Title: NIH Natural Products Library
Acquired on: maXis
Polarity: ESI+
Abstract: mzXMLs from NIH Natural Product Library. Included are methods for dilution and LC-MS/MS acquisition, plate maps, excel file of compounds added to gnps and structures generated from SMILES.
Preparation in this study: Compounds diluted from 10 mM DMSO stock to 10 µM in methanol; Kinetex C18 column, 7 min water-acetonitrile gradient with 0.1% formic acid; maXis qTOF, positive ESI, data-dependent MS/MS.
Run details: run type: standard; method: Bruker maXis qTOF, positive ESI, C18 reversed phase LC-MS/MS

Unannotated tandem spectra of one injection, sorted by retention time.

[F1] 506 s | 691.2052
>25%: m/z 689.509 269.100 251.092 205.085
5-25%: m/z 688.479 653.321 631.419 408.169 325.165 187.073

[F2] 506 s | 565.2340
>25%: m/z 563.375 562.389 226.949
5-25%: m/z 562.572 497.354 495.257 451.295 282.274 184.891 171.065

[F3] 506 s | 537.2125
>25%: m/z 534.363 482.167 479.427 377.775 356.314 331.192 263.959 205.115 139.116 122.096

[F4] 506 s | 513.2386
>25%: m/z 511.402 511.366 511.323 396.401 264.924 257.142 174.006 158.871 143.020 122.096

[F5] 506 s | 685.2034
>25%: m/z 682.461 576.363 446.219 404.206 349.170 346.794 313.291 280.170 251.092 226.951

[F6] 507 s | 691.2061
>25%: m/z 689.506 632.418 631.420 407.168 269.102 251.091 233.077 223.094 205.086 177.090

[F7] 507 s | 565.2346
>25%: m/z 563.373 451.307 158.963
5-25%: m/z 562.401 562.383 532.866 353.306 293.321 282.287 243.101

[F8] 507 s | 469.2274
>25%: m/z 467.547 385.187 172.114 116.051
5-25%: m/z 466.429 311.004 267.987 240.051 129.987 128.137

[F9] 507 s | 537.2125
>25%: m/z 535.327 519.558 495.300 494.322 344.071 306.183 247.897 243.924 221.974 129.994

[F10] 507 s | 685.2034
>25%: m/z 683.440 628.453 574.335 516.328 251.091 216.921 215.066 207.140 205.087 188.992

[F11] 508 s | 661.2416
>25%: m/z 601.445 489.318 225.075 207.063 179.070 161.057
5-25%: m/z 658.506 549.340 377.192 226.080

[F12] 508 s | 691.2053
>25%: m/z 689.510 689.501 689.478 631.415 519.293 269.100 251.092 233.081 205.085 187.073

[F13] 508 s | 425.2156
>25%: m/z 416.367 395.137 357.128 333.790 259.220 242.184 219.157 184.884 115.092 100.094

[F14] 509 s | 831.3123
>25%: m/z 829.621 829.581 720.473 719.465 608.351 607.346 267.090 265.068 226.953 219.072

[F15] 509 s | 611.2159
>25%: m/z 609.346 577.353 576.827 371.161 341.153 337.856 283.259 281.057 200.951 135.006

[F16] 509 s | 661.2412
>25%: m/z 601.440 489.315 377.189 225.075 207.065 179.069 133.064
5-25%: m/z 226.080 161.058 151.073

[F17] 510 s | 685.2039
>25%: m/z 683.427 629.455 628.447 516.322 404.208 308.143 288.129 262.141 244.131 217.119

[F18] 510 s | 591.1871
>25%: m/z 589.417 588.544 486.362 481.278 479.262 419.236 342.106 211.056 193.046 184.890

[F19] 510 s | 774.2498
>25%: m/z 772.478 391.049 352.181 335.174 334.158 332.149 306.170 285.102 270.152 226.948

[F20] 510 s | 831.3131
>25%: m/z 720.465 719.472 658.338 607.329 589.336 267.085 265.064 241.144 221.078 171.088

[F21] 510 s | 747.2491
>25%: m/z 710.384 709.381 693.342 251.089
5-25%: m/z 745.544 711.373 631.429 252.100 233.079 205.084

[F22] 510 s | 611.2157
>25%: m/z 607.864 576.381 529.311 330.228 311.298 283.260 269.863 182.073 115.111 107.973

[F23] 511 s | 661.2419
>25%: m/z 601.442 225.075 207.063 179.068 161.060
5-25%: m/z 549.336 489.319 377.194 189.054 133.065

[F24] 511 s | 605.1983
>25%: m/z 545.381 494.282 493.274 433.250 381.152 225.075
5-25%: m/z 603.439 546.379 207.065 161.059

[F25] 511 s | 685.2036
>25%: m/z 683.430 665.522 629.447 628.454 516.333 308.148 290.135 244.130 234.148 216.135

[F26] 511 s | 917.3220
>25%: m/z 914.669 857.607 805.505 745.496 351.111 333.100 305.103 287.089 269.075 259.097

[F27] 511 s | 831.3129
>25%: m/z 829.577 720.469 719.470 608.347 607.338 295.111 277.111 226.955 221.078 173.080

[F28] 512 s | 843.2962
>25%: m/z 783.555 782.548 610.417 346.159 328.149 301.159 300.163 282.146 272.169 254.148

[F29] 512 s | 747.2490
>25%: m/z 745.519 711.374 710.382 709.379 693.346 251.087
5-25%: m/z 688.498 237.115 205.083 187.077

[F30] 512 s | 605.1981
>25%: m/z 545.381 493.276 433.255 225.076 207.064 179.070 161.059
5-25%: m/z 546.384 189.054 133.063

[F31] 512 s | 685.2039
>25%: m/z 683.554 629.460 628.458 576.348 574.339 516.324 404.202 308.149 244.132 216.134

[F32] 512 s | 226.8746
>25%: m/z 224.138 199.110 185.113 184.112 183.093 171.094 170.085 169.072 159.089 129.072

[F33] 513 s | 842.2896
>25%: m/z 782.520 671.432 670.427 346.161 300.159 265.961 254.150 243.941 226.952 217.117

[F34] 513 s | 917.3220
>25%: m/z 914.636 857.599 846.664 351.109 333.101 305.099 287.091 275.089 259.097 241.084

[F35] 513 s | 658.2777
>25%: m/z 601.442 546.371 225.074 207.065 161.060 133.065
5-25%: m/z 602.427 549.348 547.378 377.190

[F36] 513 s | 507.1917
>25%: m/z 505.338 371.157
5-25%: m/z 505.437 480.454 441.283 437.224 393.216 307.016 129.991 107.969

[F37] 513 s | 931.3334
>25%: m/z 929.656 928.682 869.660 756.555 334.172 323.109 277.110 259.097 226.951 158.961

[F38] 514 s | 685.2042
>25%: m/z 628.452 520.369 516.334 496.265 489.310 404.206 383.139 344.187 306.140 244.133

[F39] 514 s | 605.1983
>25%: m/z 546.387 545.378 493.275 433.255 225.076 207.066 189.054 179.071 161.060 133.065

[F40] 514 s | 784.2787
>25%: m/z 122.096
5-25%: m/z 554.348 551.322 318.173 273.142 243.943 226.953 124.088 123.098 107.075

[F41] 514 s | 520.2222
>25%: m/z 517.370 408.275 296.143 278.136 250.144 232.137 208.133 191.108 163.114 135.085

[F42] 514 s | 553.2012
>25%: m/z 551.621 551.367 551.319 550.630 298.352 297.261 283.268 225.107 150.132 117.157

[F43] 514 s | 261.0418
>25%: m/z 257.123 247.146 247.124 246.111 245.116 231.094 160.070
5-25%: m/z 248.133 203.908 190.074

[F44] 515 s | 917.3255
>25%: m/z 857.608 391.277 351.107 293.097 269.078 265.104 259.092 258.282 243.100 226.951

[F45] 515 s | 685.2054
>25%: m/z 383.134

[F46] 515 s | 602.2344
>25%: m/z 600.426 545.383 490.312 433.256 321.133 225.075 207.065 179.069 161.060
5-25%: m/z 133.067

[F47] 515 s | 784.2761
>25%: m/z 122.097
5-25%: m/z 726.492 685.440 554.353 318.165 254.156 124.088 123.094
<5%: m/z 439.211 282.148

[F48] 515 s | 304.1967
>25%: m/z 212.234 100.071
5-25%: m/z 290.123 275.160 240.234 197.094 99.941

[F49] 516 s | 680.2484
>25%: m/z 608.397 607.394 552.332 551.325 496.275 495.263 440.202 439.204 383.140
5-25%: m/z 519.362

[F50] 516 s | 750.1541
>25%: m/z 711.376 710.386 709.382 685.436
5-25%: m/z 712.377 695.350 693.333 686.442 320.145 200.087

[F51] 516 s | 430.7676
>25%: m/z 408.310 372.179 332.109 312.297 311.298 226.953 161.019 158.966 149.027 138.149

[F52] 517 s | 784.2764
>25%: m/z 122.097
5-25%: m/z 727.495 346.166 318.168 300.161 282.146 124.089 123.096
<5%: m/z 614.375 272.165

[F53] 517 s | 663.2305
>25%: m/z 661.467 607.390 552.337 551.327 496.268 495.266 440.210 439.202 383.143 225.077

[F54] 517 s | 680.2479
>25%: m/z 607.391 552.334 551.328 496.268 495.265 439.205 383.140
5-25%: m/z 663.452 440.203 327.081

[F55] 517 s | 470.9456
>25%: m/z 172.117 116.051
5-25%: m/z 469.385 286.042 208.074 206.117 171.073 160.116 158.969 129.983

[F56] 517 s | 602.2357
>25%: m/z 600.431 546.388 493.282 491.322 490.312 225.074 197.074 179.071 165.054 161.060

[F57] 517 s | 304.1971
>25%: m/z 213.238 212.237 170.790 119.041
5-25%: m/z 302.171 286.139 219.078 172.111 149.151

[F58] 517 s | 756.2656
>25%: m/z 712.372 711.383 687.428 686.439 685.437 320.147
5-25%: m/z 713.398 697.365 695.354 645.448

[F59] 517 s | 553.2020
>25%: m/z 551.652 551.374 550.626 549.838 547.833 467.965 466.172 461.136 228.239 141.991

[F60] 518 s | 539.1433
>25%: m/z 498.282 497.279 441.217
5-25%: m/z 537.392 537.335 499.277 442.212 380.134 314.673 158.969
